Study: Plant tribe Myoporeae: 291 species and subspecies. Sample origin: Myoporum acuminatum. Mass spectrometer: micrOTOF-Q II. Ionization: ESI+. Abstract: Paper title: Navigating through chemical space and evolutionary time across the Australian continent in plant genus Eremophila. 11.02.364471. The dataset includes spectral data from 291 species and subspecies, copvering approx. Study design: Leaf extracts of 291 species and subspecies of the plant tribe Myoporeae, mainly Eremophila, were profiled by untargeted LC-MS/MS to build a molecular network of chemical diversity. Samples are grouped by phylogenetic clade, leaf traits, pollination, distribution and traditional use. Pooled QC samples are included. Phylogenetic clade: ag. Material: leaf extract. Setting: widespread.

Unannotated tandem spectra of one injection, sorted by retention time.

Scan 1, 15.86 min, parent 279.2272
> 33 %	67.0541	81.0693	95.0859
8–33 %	69.0679	79.0534	82.0728	93.0704	107.0853	109.1020
≤ 8 %	65.0386	83.0473	83.0842	91.0540	96.0867	105.0690	117.0670	119.0840	121.1006	123.0785	123.1159	131.0860	135.1152	137.1308	149.1313	173.1369

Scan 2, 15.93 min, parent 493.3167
> 33 %	137.1323	165.1281	184.0712
8–33 %	81.0681	147.1171	183.1434	275.1613	457.2943	458.2916
≤ 8 %	85.0685	124.9953	138.1338	217.0790	337.2129	355.2232	439.3481	475.3525	475.4297

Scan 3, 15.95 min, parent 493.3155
> 33 %	137.1334	165.1286	184.0740
8–33 %	81.0700	138.1349	183.1364	275.1689	439.3071	455.3084	457.2868
≤ 8 %	85.0628	95.0832	104.1090	123.1289	147.1152	184.1397	189.0842	458.3014	475.3401

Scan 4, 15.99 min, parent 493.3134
> 33 %	137.1331	165.1276
8–33 %	81.0724	138.1334	147.1143	166.1356	183.1373	184.0729	275.1646	457.2890	458.2832	475.3042
≤ 8 %	85.0638	95.0869	107.0810	109.0756	109.1079	191.0425	191.1082	439.2767	439.3395	475.4397

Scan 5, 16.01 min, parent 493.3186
> 33 %	137.1326	165.1257
8–33 %	81.0697	85.0610	95.0846	109.1026	138.1335	147.1136	183.1372	184.0760	275.1624	457.2918	475.3070
≤ 8 %	107.0887	119.0508	184.1389	291.1605	340.1641	355.2300	356.2217	418.2063	421.2826	439.2790	440.2852	455.2888	458.3057

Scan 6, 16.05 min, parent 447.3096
> 33 %	85.0654	137.1316	165.1260	263.1646
8–33 %	81.0684	95.0840	107.0857	147.1166	163.0449	166.1299	179.1083	189.0952	245.1537	247.1634	265.1736	273.1398	327.2264	429.3016	430.3571
≤ 8 %	97.0633	125.0281	128.0648	138.1353	151.1125	155.1338	199.1200	205.1422	207.0974	226.1112	235.1629	253.1469	255.1329	291.1595	328.2544	355.2269	411.2808

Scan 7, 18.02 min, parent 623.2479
> 33 %	623.2499
8–33 %	605.2419
≤ 8 %	545.2070	563.2722	588.3100

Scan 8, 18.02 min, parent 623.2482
> 33 %	623.2424
8–33 %	605.2345	606.2456
≤ 8 %	564.3394	565.2408	591.2084

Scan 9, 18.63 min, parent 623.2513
> 33 %	623.2504
8–33 %	545.2363	605.2345	606.2732	607.2270
≤ 8 %	189.1104	331.2567	508.3642	547.2391	573.2332	575.2165

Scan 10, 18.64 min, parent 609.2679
> 33 %	609.2645
≤ 8 %	140.4133	473.3063	591.2931

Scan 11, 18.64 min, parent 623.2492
> 33 %	605.2387	623.2483
8–33 %	545.2307	605.3212	606.2388
≤ 8 %	209.0785	499.2100	545.1892	546.2563	561.6378

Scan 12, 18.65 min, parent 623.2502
> 33 %	623.2462
8–33 %	605.2385	606.2308	606.3038
≤ 8 %	545.2305	545.2708	546.2256	563.2173	573.2120

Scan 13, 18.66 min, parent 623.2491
> 33 %	605.2372	623.2513
8–33 %	605.3634	606.2381
≤ 8 %	123.0826	545.2192	573.2279	595.2590	607.2501

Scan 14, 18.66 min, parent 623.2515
> 33 %	623.2487
8–33 %	545.2302	605.2408	606.2436	607.2406
≤ 8 %	546.2168	563.2069	573.1990	607.3032

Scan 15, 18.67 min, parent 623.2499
> 33 %	605.2368	623.2478
8–33 %	606.2386
≤ 8 %	545.2158	546.2163	563.2435	574.2161	607.2434

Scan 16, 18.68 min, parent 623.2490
> 33 %	605.2447	623.2502
8–33 %	545.2135	606.2386	606.3109
≤ 8 %	561.9186	595.2839	607.2658

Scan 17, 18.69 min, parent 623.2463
> 33 %	623.2509
8–33 %	545.2100	605.2421	606.2277
≤ 8 %	518.2946	535.3011	574.1954

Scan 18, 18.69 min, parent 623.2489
> 33 %	605.2425	623.2463
8–33 %	606.2389
≤ 8 %	545.2128	546.2304	573.1973	606.8316	607.2855

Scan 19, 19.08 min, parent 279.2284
> 33 %	67.0537	81.0688	95.0850	109.1007	123.1180
8–33 %	69.0703	79.0529	91.0517	93.0694	137.1347
≤ 8 %	65.0372	82.0702	96.0866	97.0670	97.1000	105.0723	107.0872	109.0608	110.1036	133.1010	163.1526

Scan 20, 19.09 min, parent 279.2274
> 33 %	67.0541	81.0689	95.0855	109.1014
8–33 %	79.0520	93.0693	107.0851	123.1183	135.1165
≤ 8 %	65.0394	68.0585	69.0699	82.0724	83.0461	83.0842	96.0872	97.1013	105.0730	110.1067	121.0985	137.1333	147.1172	149.1269

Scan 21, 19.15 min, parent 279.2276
> 33 %	67.0535	81.0696	95.0857	109.1011
8–33 %	69.0706	79.0552	83.0830	93.0703	119.0863	123.1166
≤ 8 %	65.0398	68.0597	82.0754	91.0529	96.0895	105.0716	107.0850	121.1012	123.0820	131.0872	135.1181	137.1351	163.1080

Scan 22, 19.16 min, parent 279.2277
> 33 %	67.0540	81.0695	95.0848	109.1010
8–33 %	69.0691	79.0533	107.0873	123.1169
≤ 8 %	68.0563	82.0738	83.0866	93.0699	96.0902	105.0709	110.1043	119.0879	121.0999	133.1034	135.1218	137.1334	149.1306

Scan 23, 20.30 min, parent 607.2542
> 33 %	607.2479
8–33 %	548.2444
≤ 8 %	369.1841	547.2396

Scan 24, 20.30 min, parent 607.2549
> 33 %	607.2558
8–33 %	547.2216
≤ 8 %	295.1945	337.1776	512.3486	548.2278

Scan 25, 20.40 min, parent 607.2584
> 33 %	607.2546
≤ 8 %	591.5105

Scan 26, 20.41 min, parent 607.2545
> 33 %	607.2494
≤ 8 %	520.3873	547.2526

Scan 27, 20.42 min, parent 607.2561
> 33 %	607.2534
8–33 %	547.2366
≤ 8 %	547.3093

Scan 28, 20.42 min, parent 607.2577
> 33 %	607.2534

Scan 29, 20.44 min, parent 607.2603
> 33 %	547.2351

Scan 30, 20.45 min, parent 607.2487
> 33 %	607.2554
≤ 8 %	241.2161	547.2282	548.4368	553.4048	576.2384	588.4791
